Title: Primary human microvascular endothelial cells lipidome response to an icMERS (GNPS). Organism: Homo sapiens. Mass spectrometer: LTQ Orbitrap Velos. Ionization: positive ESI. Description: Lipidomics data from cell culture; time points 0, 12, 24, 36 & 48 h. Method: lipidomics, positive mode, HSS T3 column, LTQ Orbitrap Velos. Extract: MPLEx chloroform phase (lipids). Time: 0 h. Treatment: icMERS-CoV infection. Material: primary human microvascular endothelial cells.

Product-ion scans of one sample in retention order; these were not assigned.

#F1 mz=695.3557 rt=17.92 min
MZ | 255.250 | 283.287 | 510.363 | 593.294 | 608.641 | 619.439 | 631.861 | 635.658 | 637.579 | 649.558 | 660.686 | 665.022 | 665.733 | 671.554 | 677.747 | 678.619 | 686.836 | 687.540
RelativeIntensity | 3 | 8 | 3 | 5 | 4 | 6 | 3 | 4 | 5 | 3 | 4 | 7 | 3 | 3 | 23 | 20 | 100 | 6

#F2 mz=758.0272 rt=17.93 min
MZ | 110.850 | 133.086 | 174.929 | 184.073 | 215.764 | 242.054 | 255.231 | 281.246 | 282.250 | 340.004 | 359.028 | 373.018 | 384.992 | 404.283 | 494.076 | 506.526 | 643.513 | 754.383
RelativeIntensity | 6 | 9 | 6 | 19 | 6 | 5 | 23 | 34 | 37 | 100 | 5 | 6 | 5 | 5 | 6 | 6 | 6 | 6

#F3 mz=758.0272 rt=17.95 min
MZ | 184.121 | 255.182 | 281.237 | 282.225 | 340.062 | 645.630 | 646.667 | 669.508 | 673.541 | 697.553 | 698.737 | 699.567 | 722.578 | 739.650 | 740.651 | 741.603 | 749.215 | 750.203
RelativeIntensity | 7 | 20 | 19 | 16 | 89 | 14 | 22 | 6 | 6 | 6 | 6 | 7 | 8 | 16 | 100 | 29 | 10 | 6

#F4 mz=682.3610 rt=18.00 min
MZ | 255.231 | 581.320 | 637.322 | 638.220 | 647.423 | 664.571 | 665.483 | 673.380 | 674.042
RelativeIntensity | 11 | 1 | 100 | 1 | 1 | 5 | 63 | 3 | 4

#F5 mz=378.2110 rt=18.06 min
MZ | 99.129 | 101.119 | 123.048 | 248.081 | 252.241 | 254.150 | 266.257 | 304.253 | 305.170 | 315.228 | 318.354 | 322.330 | 333.319 | 336.241 | 343.164 | 360.276 | 361.291 | 363.395
RelativeIntensity | 10 | 6 | 7 | 12 | 7 | 9 | 7 | 6 | 6 | 7 | 11 | 8 | 23 | 9 | 6 | 100 | 51 | 8

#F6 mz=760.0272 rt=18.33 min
MZ | 184.085 | 227.286 | 281.198 | 309.369 | 457.257 | 547.345 | 553.362 | 593.425 | 647.596 | 699.014 | 708.027 | 725.585 | 730.202 | 741.773 | 742.853 | 743.529 | 750.933 | 752.017
RelativeIntensity | 8 | 12 | 7 | 25 | 10 | 12 | 7 | 16 | 10 | 8 | 8 | 12 | 47 | 8 | 27 | 100 | 7 | 73

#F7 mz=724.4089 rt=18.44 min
MZ | 171.161 | 255.245 | 309.258 | 364.280 | 539.490 | 573.507 | 615.487 | 638.426 | 661.550 | 664.451 | 666.603 | 680.737 | 688.218 | 689.366 | 694.859 | 706.433 | 707.435 | 715.857
RelativeIntensity | 12 | 4 | 4 | 6 | 4 | 4 | 5 | 6 | 6 | 6 | 6 | 5 | 10 | 100 | 8 | 14 | 43 | 10

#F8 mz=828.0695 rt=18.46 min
MZ | 199.075 | 255.250 | 340.077 | 453.981 | 617.372 | 635.361 | 643.615 | 651.451 | 670.433 | 686.558 | 716.635 | 759.504 | 792.664 | 797.791 | 809.756 | 810.889 | 811.569 | 819.378
RelativeIntensity | 15 | 22 | 27 | 72 | 17 | 100 | 20 | 19 | 16 | 12 | 12 | 60 | 12 | 17 | 22 | 100 | 91 | 59

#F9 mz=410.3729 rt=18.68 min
MZ | 130.030 | 210.196 | 211.178 | 227.280 | 288.353 | 289.240 | 347.291 | 350.367 | 352.321 | 353.161 | 354.265 | 365.411 | 369.171 | 374.316 | 375.274 | 382.415 | 392.316 | 393.304
RelativeIntensity | 14 | 10 | 7 | 5 | 5 | 8 | 5 | 7 | 38 | 4 | 5 | 13 | 23 | 7 | 5 | 4 | 100 | 29

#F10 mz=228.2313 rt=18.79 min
MZ | 83.085 | 109.149 | 133.146 | 170.200 | 175.201 | 186.228 | 187.184 | 193.172 | 210.176 | 211.164 | 212.063
RelativeIntensity | 1 | 5 | 2 | 3 | 44 | 2 | 1 | 82 | 27 | 100 | 1

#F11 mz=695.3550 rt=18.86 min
MZ | 171.067 | 227.220 | 228.208 | 283.277 | 310.344 | 583.485 | 589.961 | 631.683 | 635.513 | 636.746 | 637.563 | 642.823 | 659.576 | 664.935 | 677.746 | 678.585 | 686.448 | 687.089
RelativeIntensity | 5 | 6 | 3 | 5 | 4 | 3 | 4 | 3 | 3 | 3 | 6 | 3 | 3 | 7 | 36 | 16 | 100 | 42

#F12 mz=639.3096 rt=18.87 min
MZ | 181.026 | 337.023 | 338.026 | 339.028 | 369.182 | 377.091 | 393.086 | 394.089 | 395.091 | 433.154 | 470.120 | 471.122 | 526.183 | 527.186 | 582.245 | 583.248 | 611.325 | 639.312
RelativeIntensity | 2 | 3 | 3 | 2 | 10 | 2 | 4 | 7 | 6 | 2 | 2 | 3 | 14 | 31 | 22 | 100 | 9 | 20

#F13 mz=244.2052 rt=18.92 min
MZ | 134.166 | 135.111 | 142.120 | 143.103 | 159.115 | 160.179 | 175.215 | 185.223 | 187.226 | 188.127 | 198.193 | 203.003 | 209.123 | 216.182 | 226.187 | 227.184 | 228.131 | 229.093
RelativeIntensity | 8 | 12 | 7 | 4 | 6 | 6 | 13 | 6 | 10 | 19 | 5 | 5 | 8 | 10 | 100 | 87 | 4 | 7

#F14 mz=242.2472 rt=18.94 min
MZ | 69.099 | 97.124 | 127.144 | 141.187 | 145.095 | 149.195 | 158.982 | 165.180 | 168.142 | 169.135 | 196.250 | 200.236 | 201.143 | 207.253 | 210.205 | 215.221 | 224.158 | 225.215
RelativeIntensity | 3 | 4 | 6 | 4 | 4 | 8 | 6 | 11 | 7 | 6 | 9 | 21 | 8 | 77 | 7 | 12 | 100 | 100

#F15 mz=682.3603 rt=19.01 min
MZ | 255.210 | 581.279 | 637.297 | 638.125 | 664.863 | 665.491 | 673.725
RelativeIntensity | 11 | 2 | 100 | 2 | 6 | 49 | 5

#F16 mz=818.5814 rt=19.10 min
MZ | 255.218 | 299.304 | 309.357 | 353.323 | 387.266 | 431.463 | 441.381 | 547.360 | 633.626 | 713.719 | 756.893 | 757.643 | 773.689 | 783.648 | 788.763 | 800.761 | 801.629 | 809.861
RelativeIntensity | 40 | 2 | 3 | 2 | 3 | 1 | 1 | 1 | 27 | 3 | 1 | 2 | 1 | 2 | 4 | 10 | 100 | 2

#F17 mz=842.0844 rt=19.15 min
MZ | 281.289 | 282.316 | 339.986 | 440.119 | 467.091 | 468.028 | 486.042 | 656.784 | 657.655 | 784.169 | 807.680 | 811.649 | 812.489 | 822.362 | 823.399 | 824.983 | 825.755 | 833.595
RelativeIntensity | 2 | 1 | 39 | 3 | 4 | 100 | 15 | 2 | 10 | 2 | 2 | 2 | 1 | 2 | 3 | 74 | 7 | 1

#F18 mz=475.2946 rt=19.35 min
MZ | 281.247 | 289.061 | 307.072 | 307.109 | 345.124 | 363.139 | 401.186 | 419.197 | 457.248
RelativeIntensity | 2 | 4 | 8 | 9 | 23 | 50 | 40 | 100 | 2

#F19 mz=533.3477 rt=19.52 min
MZ | 255.268 | 391.345 | 392.341 | 403.396 | 421.311 | 470.423 | 473.499 | 474.368 | 475.464 | 477.447 | 487.500 | 488.345 | 497.447 | 498.427 | 501.458 | 515.327 | 516.363 | 524.736
RelativeIntensity | 29 | 14 | 98 | 14 | 44 | 6 | 15 | 11 | 24 | 9 | 12 | 8 | 8 | 7 | 7 | 100 | 41 | 34

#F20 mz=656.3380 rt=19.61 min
MZ | 199.111 | 255.290 | 269.220 | 463.381 | 544.381 | 580.630 | 581.395 | 593.573 | 598.399 | 599.543 | 600.317 | 605.494 | 611.462 | 621.722 | 637.543 | 638.603 | 639.379 | 640.364
RelativeIntensity | 3 | 2 | 3 | 4 | 2 | 3 | 2 | 3 | 3 | 2 | 8 | 2 | 21 | 2 | 2 | 12 | 100 | 2

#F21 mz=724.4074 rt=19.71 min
MZ | 227.199 | 309.262 | 364.300 | 539.507 | 589.420 | 615.358 | 638.347 | 650.512 | 661.516 | 664.414 | 666.511 | 689.683 | 694.303 | 695.096 | 706.522 | 707.618 | 715.367 | 716.109
RelativeIntensity | 15 | 13 | 20 | 25 | 16 | 14 | 44 | 14 | 48 | 14 | 13 | 22 | 28 | 31 | 60 | 100 | 17 | 22

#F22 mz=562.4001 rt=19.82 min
MZ | 231.113 | 283.259 | 284.193 | 352.339 | 391.216 | 432.372 | 475.246 | 476.312 | 499.333 | 504.410 | 516.399 | 517.338 | 527.355 | 532.343 | 543.487 | 544.493 | 545.396 | 553.928
RelativeIntensity | 5 | 18 | 2 | 2 | 3 | 3 | 6 | 7 | 11 | 4 | 2 | 6 | 7 | 5 | 4 | 15 | 16 | 100

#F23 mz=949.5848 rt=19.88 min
MZ | 250.964 | 307.048 | 309.355 | 363.149 | 419.177 | 475.233 | 919.149 | 919.864 | 931.867 | 949.583
RelativeIntensity | 6 | 12 | 1 | 52 | 52 | 100 | 2 | 2 | 1 | 2

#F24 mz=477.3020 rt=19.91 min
MZ | 209.236 | 269.193 | 364.192 | 365.214 | 370.840 | 403.352 | 416.300 | 417.377 | 419.432 | 420.356 | 421.269 | 422.074 | 431.482 | 432.404 | 441.464 | 459.378 | 460.344 | 468.987
RelativeIntensity | 3 | 4 | 5 | 8 | 2 | 1 | 1 | 2 | 6 | 36 | 100 | 1 | 1 | 2 | 2 | 14 | 3 | 3

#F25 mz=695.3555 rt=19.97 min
MZ | 227.128 | 283.302 | 284.241 | 307.291 | 308.241 | 309.305 | 608.574 | 633.465 | 635.494 | 637.461 | 639.372 | 651.542 | 664.911 | 665.529 | 677.761 | 678.484 | 683.978 | 686.585
RelativeIntensity | 5 | 7 | 2 | 2 | 3 | 4 | 2 | 2 | 3 | 2 | 3 | 3 | 5 | 2 | 14 | 25 | 2 | 100

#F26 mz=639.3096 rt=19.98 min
MZ | 369.181 | 377.090 | 393.086 | 394.089 | 395.091 | 433.153 | 471.123 | 525.180 | 526.182 | 527.185 | 581.246 | 582.244 | 583.248 | 611.325 | 639.312
RelativeIntensity | 10 | 1 | 2 | 4 | 3 | 2 | 1 | 1 | 9 | 20 | 1 | 20 | 100 | 12 | 35

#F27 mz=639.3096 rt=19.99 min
MZ | 369.175 | 526.166 | 527.177 | 581.308 | 582.403 | 583.242 | 594.530 | 611.321 | 621.370 | 622.425
RelativeIntensity | 2 | 1 | 3 | 1 | 27 | 100 | 1 | 18 | 1 | 1

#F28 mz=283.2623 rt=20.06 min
MZ | 95.122 | 109.139 | 111.061 | 123.104 | 135.168 | 137.160 | 153.118 | 163.156 | 165.192 | 177.192 | 181.191 | 185.031 | 191.211 | 207.147 | 227.132 | 247.240 | 265.248 | 266.319
RelativeIntensity | 6 | 7 | 4 | 9 | 5 | 11 | 4 | 8 | 5 | 6 | 5 | 5 | 6 | 5 | 4 | 47 | 100 | 4

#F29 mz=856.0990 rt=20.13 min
MZ | 309.270 | 339.969 | 419.341 | 435.975 | 437.202 | 454.120 | 480.849 | 482.046 | 499.988 | 671.602 | 769.613 | 821.637 | 837.816 | 839.019 | 839.768 | 847.301
RelativeIntensity | 2 | 25 | 2 | 5 | 1 | 2 | 1 | 100 | 20 | 1 | 4 | 1 | 4 | 39 | 3 | 2

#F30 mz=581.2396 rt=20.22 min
MZ | 147.117 | 189.164 | 239.047 | 295.109 | 337.023 | 393.086 | 394.089 | 413.054 | 469.117 | 470.121 | 525.180 | 526.183 | 581.242
RelativeIntensity | 5 | 2 | 6 | 3 | 29 | 44 | 2 | 1 | 23 | 1 | 100 | 6 | 100

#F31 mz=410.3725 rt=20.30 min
MZ | 211.174 | 240.184 | 282.347 | 289.307 | 299.312 | 336.399 | 350.396 | 351.302 | 352.347 | 354.249 | 364.329 | 365.287 | 369.073 | 374.359 | 375.308 | 392.358 | 393.288 | 410.372
RelativeIntensity | 3 | 3 | 5 | 7 | 3 | 6 | 5 | 4 | 43 | 4 | 5 | 21 | 22 | 14 | 4 | 100 | 38 | 42

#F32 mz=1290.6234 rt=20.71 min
MZ | 684.214 | 740.457 | 926.541 | 961.164 | 984.895 | 991.548 | 1004.989 | 1006.573 | 1041.015 | 1071.162 | 1148.678 | 1153.803 | 1168.165 | 1201.553 | 1227.491 | 1246.257 | 1254.562 | 1273.440
RelativeIntensity | 55 | 88 | 48 | 54 | 62 | 87 | 45 | 53 | 48 | 60 | 78 | 100 | 68 | 50 | 65 | 43 | 47 | 52

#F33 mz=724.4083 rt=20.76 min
MZ | 364.362 | 589.270 | 611.715 | 615.442 | 626.604 | 638.375 | 661.600 | 675.384 | 678.719 | 679.588 | 688.688 | 689.568 | 690.671 | 705.617 | 706.565 | 707.527 | 715.525 | 716.143
RelativeIntensity | 34 | 31 | 23 | 22 | 24 | 88 | 45 | 23 | 26 | 36 | 37 | 37 | 38 | 25 | 100 | 96 | 42 | 89

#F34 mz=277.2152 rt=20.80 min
MZ | 109.144 | 111.071 | 135.014 | 137.133 | 149.166 | 151.083 | 161.104 | 163.118 | 165.106 | 175.091 | 177.216 | 179.149 | 189.108 | 193.165 | 203.139 | 207.119 | 221.106 | 259.214
RelativeIntensity | 14 | 16 | 27 | 20 | 27 | 26 | 15 | 17 | 21 | 54 | 14 | 13 | 9 | 20 | 58 | 12 | 28 | 100

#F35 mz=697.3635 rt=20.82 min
MZ | 323.286 | 340.073 | 565.617 | 610.558 | 622.328 | 634.592 | 637.333 | 638.377 | 639.349 | 651.555 | 652.451 | 662.555 | 669.127 | 678.761 | 679.590 | 680.349 | 688.495 | 689.138
RelativeIntensity | 39 | 9 | 8 | 18 | 9 | 6 | 21 | 8 | 100 | 6 | 5 | 7 | 5 | 10 | 43 | 60 | 16 | 6

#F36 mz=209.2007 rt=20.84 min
MZ | 99.135 | 113.135 | 123.135 | 125.160 | 135.168 | 149.084 | 153.202 | 167.155 | 181.209 | 189.857 | 191.146 | 192.070
RelativeIntensity | 2 | 1 | 3 | 2 | 5 | 55 | 7 | 31 | 5 | 3 | 100 | 2

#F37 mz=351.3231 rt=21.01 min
MZ | 109.120 | 123.161 | 127.147 | 149.076 | 165.204 | 177.208 | 229.246 | 239.195 | 251.238 | 267.236 | 291.304 | 293.363 | 295.292 | 307.347 | 309.387 | 333.357 | 334.390 | 335.338
RelativeIntensity | 10 | 8 | 11 | 7 | 5 | 5 | 8 | 53 | 4 | 4 | 6 | 8 | 10 | 4 | 3 | 100 | 12 | 25

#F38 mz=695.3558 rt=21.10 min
MZ | 171.187 | 199.206 | 227.224 | 283.244 | 309.368 | 310.275 | 439.335 | 503.366 | 507.449 | 594.498 | 619.458 | 637.474 | 651.542 | 659.554 | 665.215 | 677.345 | 678.345 | 686.685
RelativeIntensity | 2 | 1 | 5 | 3 | 4 | 2 | 1 | 2 | 2 | 1 | 1 | 4 | 1 | 1 | 3 | 6 | 30 | 100

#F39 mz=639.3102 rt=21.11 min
MZ | 181.026 | 337.023 | 338.027 | 339.027 | 369.182 | 393.085 | 394.089 | 395.091 | 433.153 | 470.119 | 471.123 | 510.369 | 526.183 | 527.185 | 582.245 | 583.248 | 611.325 | 639.312
RelativeIntensity | 2 | 3 | 3 | 2 | 14 | 4 | 8 | 7 | 3 | 2 | 2 | 2 | 13 | 30 | 21 | 100 | 12 | 19

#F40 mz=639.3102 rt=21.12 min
MZ | 369.287 | 526.241 | 527.229 | 581.457 | 582.418 | 583.291 | 583.905 | 594.504 | 611.382 | 621.435
RelativeIntensity | 2 | 1 | 3 | 2 | 25 | 100 | 2 | 2 | 22 | 1

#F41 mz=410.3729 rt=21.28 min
MZ | 124.158 | 155.141 | 163.214 | 228.208 | 247.261 | 297.241 | 298.315 | 312.386 | 336.386 | 337.336 | 352.368 | 354.185 | 365.409 | 368.973 | 374.448 | 375.427 | 392.360 | 393.381
RelativeIntensity | 4 | 3 | 3 | 3 | 3 | 3 | 3 | 4 | 3 | 4 | 43 | 7 | 9 | 26 | 12 | 4 | 100 | 27

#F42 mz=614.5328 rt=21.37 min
MZ | 140.112 | 363.279 | 389.318 | 460.422 | 475.406 | 476.396 | 501.449 | 502.413 | 503.416 | 542.512 | 599.576
RelativeIntensity | 4 | 2 | 1 | 10 | 29 | 1 | 8 | 100 | 3 | 2 | 3

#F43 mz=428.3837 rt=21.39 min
MZ | 109.100 | 123.116 | 201.865 | 214.106 | 245.968 | 255.751 | 309.278 | 325.330 | 354.211 | 356.276 | 369.299 | 372.224 | 428.390
RelativeIntensity | 4 | 4 | 5 | 4 | 5 | 4 | 100 | 12 | 4 | 4 | 5 | 26 | 45

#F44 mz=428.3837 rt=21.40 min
MZ | 268.245 | 297.311 | 309.283 | 318.970 | 325.361 | 341.030 | 347.363 | 354.166 | 365.367 | 369.170 | 370.267 | 372.290 | 382.429 | 383.264 | 384.304 | 393.412 | 410.343 | 411.292
RelativeIntensity | 11 | 9 | 85 | 8 | 30 | 24 | 30 | 11 | 65 | 9 | 8 | 29 | 14 | 100 | 7 | 25 | 65 | 97

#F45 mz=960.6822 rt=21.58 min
MZ | 265.158 | 291.249 | 309.267 | 310.249 | 335.342 | 353.287 | 397.326 | 441.343 | 485.339 | 573.405 | 635.432 | 855.658 | 899.668 | 900.718 | 942.473 | 943.743 | 944.824
RelativeIntensity | 1 | 1 | 44 | 1 | 3 | 6 | 3 | 5 | 3 | 2 | 3 | 1 | 2 | 11 | 3 | 100 | 3

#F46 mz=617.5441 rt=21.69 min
MZ | 140.143 | 141.147 | 142.150 | 349.290 | 364.278 | 365.281 | 393.308 | 461.415 | 462.417 | 463.420 | 476.405 | 477.404 | 478.409 | 503.418 | 504.418 | 505.419 | 545.497 | 617.544
RelativeIntensity | 20 | 16 | 4 | 1 | 1 | 1 | 2 | 4 | 8 | 7 | 2 | 8 | 6 | 7 | 13 | 9 | 1 | 100

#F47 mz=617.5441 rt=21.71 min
MZ | 140.135 | 299.323 | 461.458 | 462.489 | 463.494 | 476.428 | 477.424 | 478.474 | 479.393 | 502.596 | 503.501 | 504.454 | 505.444 | 506.448 | 581.445 | 599.574 | 600.499 | 602.632
RelativeIntensity | 4 | 11 | 5 | 7 | 6 | 8 | 31 | 20 | 3 | 5 | 34 | 100 | 99 | 10 | 7 | 8 | 5 | 6

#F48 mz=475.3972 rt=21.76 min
MZ | 209.192 | 321.304 | 322.307 | 363.283 | 364.293 | 401.247 | 403.359 | 419.205 | 420.197 | 457.321 | 458.366 | 460.396 | 461.395 | 466.501
RelativeIntensity | 3 | 13 | 2 | 49 | 6 | 2 | 4 | 100 | 2 | 5 | 1 | 12 | 2 | 4

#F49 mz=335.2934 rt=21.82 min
MZ | 81.077 | 123.159 | 137.120 | 165.125 | 193.181 | 195.219 | 209.174 | 221.161 | 223.176 | 233.264 | 235.250 | 237.169 | 251.269 | 265.231 | 279.159 | 289.278 | 299.276 | 317.288
RelativeIntensity | 7 | 10 | 7 | 6 | 7 | 6 | 7 | 8 | 6 | 6 | 9 | 7 | 8 | 7 | 9 | 6 | 19 | 100

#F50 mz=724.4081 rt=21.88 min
MZ | 309.352 | 310.301 | 311.368 | 364.298 | 638.221 | 661.218 | 664.398 | 665.674 | 666.653 | 675.583 | 679.511 | 688.652 | 689.525 | 690.676 | 705.782 | 706.647 | 707.458 | 715.811
RelativeIntensity | 19 | 12 | 11 | 18 | 25 | 40 | 12 | 17 | 17 | 12 | 13 | 12 | 23 | 13 | 20 | 100 | 55 | 31

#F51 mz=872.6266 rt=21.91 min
MZ | 309.255 | 335.227 | 353.296 | 397.264 | 441.249 | 485.256 | 547.320 | 687.662 | 767.566 | 811.541 | 812.610 | 854.922 | 855.629
RelativeIntensity | 40 | 2 | 4 | 1 | 4 | 2 | 2 | 5 | 1 | 2 | 3 | 12 | 100

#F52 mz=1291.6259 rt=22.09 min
MZ | 751.859 | 929.634 | 961.948 | 968.689 | 1006.887 | 1034.911 | 1067.908 | 1089.208 | 1133.931 | 1146.043 | 1154.209 | 1187.631 | 1192.199 | 1205.032 | 1221.818 | 1230.820 | 1239.362 | 1255.888
RelativeIntensity | 59 | 44 | 39 | 48 | 40 | 32 | 88 | 65 | 69 | 38 | 47 | 38 | 100 | 82 | 44 | 37 | 36 | 32

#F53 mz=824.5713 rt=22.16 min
MZ | 309.270 | 569.478 | 764.653 | 806.985 | 807.603
RelativeIntensity | 29 | 2 | 1 | 10 | 100

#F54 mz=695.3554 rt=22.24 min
MZ | 184.028 | 212.893 | 241.830 | 283.259 | 284.345 | 307.319 | 308.302 | 311.367 | 417.313 | 632.678 | 635.468 | 639.371 | 648.849 | 659.597 | 676.777 | 677.654 | 678.486 | 686.885
RelativeIntensity | 7 | 4 | 4 | 9 | 4 | 8 | 11 | 5 | 3 | 5 | 12 | 5 | 4 | 4 | 4 | 27 | 100 | 86

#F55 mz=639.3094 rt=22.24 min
MZ | 337.023 | 338.026 | 339.028 | 369.181 | 393.086 | 394.089 | 395.091 | 433.152 | 470.120 | 471.122 | 510.369 | 525.180 | 526.183 | 527.185 | 582.245 | 583.248 | 611.325 | 639.311
RelativeIntensity | 3 | 3 | 2 | 4 | 4 | 8 | 7 | 1 | 2 | 3 | 2 | 2 | 14 | 32 | 21 | 100 | 3 | 17

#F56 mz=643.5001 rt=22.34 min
MZ | 140.107 | 154.122 | 377.253 | 378.260 | 445.315 | 458.323 | 475.312 | 489.378 | 490.384 | 501.377 | 529.445 | 531.375 | 557.439 | 570.441 | 587.439 | 613.501 | 625.487 | 643.500
RelativeIntensity | 4 | 1 | 7 | 6 | 53 | 2 | 12 | 12 | 3 | 7 | 2 | 65 | 27 | 1 | 2 | 2 | 1 | 100

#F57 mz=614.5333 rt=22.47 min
MZ | 140.137 | 363.239 | 460.429 | 475.414 | 476.413 | 501.600 | 502.437 | 503.402 | 542.555 | 596.562 | 597.545 | 599.607
RelativeIntensity | 4 | 3 | 11 | 34 | 2 | 10 | 100 | 6 | 2 | 3 | 1 | 3

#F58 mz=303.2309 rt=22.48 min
MZ | 135.134 | 149.076 | 173.080 | 177.228 | 189.219 | 191.098 | 201.150 | 203.208 | 205.207 | 215.201 | 217.149 | 219.138 | 229.223 | 245.224 | 247.170 | 257.304 | 285.293 | 286.266
RelativeIntensity | 3 | 9 | 4 | 5 | 1 | 11 | 100 | 2 | 5 | 3 | 4 | 13 | 2 | 2 | 4 | 2 | 39 | 2

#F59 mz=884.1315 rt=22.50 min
MZ | 97.101 | 107.085 | 125.096 | 135.080 | 153.091 | 199.170 | 227.200 | 283.018 | 309.277 | 340.004 | 482.104 | 510.097 | 528.108
RelativeIntensity | 3 | 3 | 11 | 2 | 4 | 1 | 2 | 3 | 1 | 100 | 2 | 12 | 17

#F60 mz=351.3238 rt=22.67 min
MZ | 95.126 | 109.151 | 123.139 | 127.086 | 149.149 | 151.184 | 177.220 | 239.221 | 251.250 | 266.986 | 275.343 | 277.247 | 293.346 | 295.265 | 305.332 | 315.331 | 333.307 | 334.379
RelativeIntensity | 5 | 11 | 8 | 11 | 3 | 13 | 4 | 67 | 3 | 5 | 3 | 3 | 16 | 7 | 3 | 13 | 100 | 7

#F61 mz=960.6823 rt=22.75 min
MZ | 227.234 | 309.278 | 335.316 | 353.341 | 397.222 | 441.424 | 485.277 | 529.336 | 573.422 | 617.522 | 635.396 | 661.585 | 855.751 | 899.706 | 900.694 | 942.867 | 943.733 | 944.802
RelativeIntensity | 3 | 45 | 3 | 7 | 2 | 5 | 3 | 1 | 2 | 2 | 3 | 1 | 2 | 4 | 12 | 9 | 100 | 2

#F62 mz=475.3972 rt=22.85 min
MZ | 209.256 | 321.295 | 322.340 | 363.315 | 364.301 | 401.282 | 403.381 | 419.237 | 420.224 | 457.388 | 458.307 | 460.424 | 461.454 | 466.497
RelativeIntensity | 2 | 11 | 2 | 41 | 6 | 3 | 4 | 100 | 2 | 6 | 2 | 9 | 2 | 8

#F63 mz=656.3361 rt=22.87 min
MZ | 515.597 | 580.420 | 593.070 | 597.468 | 598.446 | 600.392 | 611.466 | 621.713 | 637.582 | 638.592 | 639.416 | 640.090 | 648.061
RelativeIntensity | 1 | 12 | 1 | 2 | 3 | 2 | 16 | 1 | 4 | 12 | 100 | 3 | 2

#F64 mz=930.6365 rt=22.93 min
MZ | 283.259 | 287.028 | 309.259 | 415.288 | 525.349 | 587.511 | 631.427 | 649.441 | 671.683 | 675.213 | 825.579 | 869.512 | 870.668 | 894.789 | 895.676 | 912.680 | 913.751 | 914.758
RelativeIntensity | 38 | 8 | 4 | 1 | 1 | 1 | 2 | 1 | 2 | 1 | 1 | 1 | 3 | 2 | 2 | 9 | 100 | 3

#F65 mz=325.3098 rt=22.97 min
MZ | 95.085 | 97.101 | 109.101 | 111.116 | 121.101 | 123.117 | 125.132 | 135.080 | 135.117 | 137.132 | 149.132 | 151.148 | 163.148 | 165.164 | 191.179 | 195.065 | 205.194 | 307.299
RelativeIntensity | 67 | 44 | 100 | 37 | 17 | 93 | 20 | 28 | 21 | 54 | 36 | 52 | 24 | 38 | 26 | 21 | 18 | 25

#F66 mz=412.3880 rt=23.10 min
MZ | 130.060 | 141.064 | 159.163 | 227.175 | 238.278 | 239.047 | 283.244 | 349.318 | 352.423 | 354.411 | 356.299 | 366.388 | 367.342 | 376.328 | 377.425 | 393.419 | 394.431 | 395.340
RelativeIntensity | 12 | 12 | 10 | 11 | 15 | 14 | 10 | 10 | 8 | 13 | 15 | 10 | 11 | 51 | 12 | 8 | 100 | 54

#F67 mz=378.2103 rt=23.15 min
MZ | 95.085 | 95.955 | 106.121 | 109.101 | 111.993 | 136.075 | 139.076 | 169.813 | 224.927 | 238.140 | 304.186 | 322.201 | 350.340 | 360.290
RelativeIntensity | 77 | 35 | 35 | 52 | 40 | 46 | 40 | 40 | 37 | 58 | 49 | 100 | 63 | 70

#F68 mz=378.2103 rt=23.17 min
MZ | 99.055 | 111.149 | 123.083 | 125.140 | 141.047 | 236.190 | 238.192 | 252.231 | 304.230 | 305.323 | 318.145 | 321.356 | 322.251 | 333.344 | 346.386 | 348.220 | 360.280 | 361.246
RelativeIntensity | 8 | 9 | 10 | 5 | 5 | 4 | 4 | 5 | 5 | 5 | 5 | 6 | 25 | 10 | 6 | 4 | 100 | 56

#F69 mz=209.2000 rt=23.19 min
MZ | 107.079 | 113.119 | 121.161 | 123.157 | 127.166 | 133.146 | 149.055 | 153.160 | 163.192 | 167.031 | 173.194 | 177.024 | 191.068
RelativeIntensity | 2 | 2 | 2 | 6 | 1 | 1 | 71 | 3 | 5 | 42 | 3 | 1 | 100

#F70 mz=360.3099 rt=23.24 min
MZ | 136.101 | 149.144 | 179.094 | 203.022 | 221.270 | 234.227 | 248.283 | 262.189 | 297.177 | 304.204 | 305.248 | 314.193 | 315.288 | 318.394 | 332.264 | 342.252 | 343.353 | 345.777
RelativeIntensity | 11 | 10 | 11 | 14 | 21 | 18 | 13 | 100 | 12 | 32 | 26 | 14 | 35 | 17 | 19 | 100 | 93 | 10

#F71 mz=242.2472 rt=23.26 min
MZ | 130.171 | 140.163 | 143.140 | 149.056 | 151.115 | 155.150 | 180.203 | 182.091 | 186.228 | 187.178 | 197.179 | 200.140 | 200.782 | 207.210 | 215.191 | 224.139 | 225.183 | 227.184
RelativeIntensity | 9 | 5 | 8 | 16 | 5 | 6 | 4 | 16 | 13 | 40 | 11 | 60 | 4 | 26 | 18 | 100 | 98 | 4

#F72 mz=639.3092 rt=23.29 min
MZ | 337.023 | 338.026 | 339.028 | 369.182 | 393.086 | 394.089 | 395.091 | 433.154 | 470.121 | 471.123 | 510.368 | 525.179 | 526.183 | 527.186 | 582.245 | 583.248 | 611.326 | 639.311
RelativeIntensity | 3 | 3 | 2 | 5 | 5 | 8 | 7 | 1 | 2 | 3 | 2 | 2 | 13 | 31 | 22 | 100 | 4 | 17

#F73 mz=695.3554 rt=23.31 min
MZ | 283.275 | 284.269 | 309.337 | 311.359 | 475.439 | 506.541 | 619.245 | 621.621 | 632.612 | 635.490 | 636.986 | 637.642 | 639.437 | 649.693 | 665.283 | 677.655 | 678.546 | 686.969
RelativeIntensity | 4 | 4 | 3 | 12 | 5 | 3 | 4 | 4 | 5 | 40 | 5 | 5 | 25 | 5 | 3 | 28 | 100 | 86

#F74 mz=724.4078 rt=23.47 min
MZ | 297.339 | 299.711 | 309.236 | 310.301 | 361.335 | 364.312 | 533.153 | 629.229 | 638.541 | 661.451 | 666.566 | 679.751 | 688.656 | 689.606 | 706.656 | 707.592 | 712.966 | 715.709
RelativeIntensity | 10 | 10 | 39 | 24 | 9 | 16 | 9 | 8 | 10 | 20 | 11 | 15 | 18 | 35 | 56 | 100 | 8 | 42
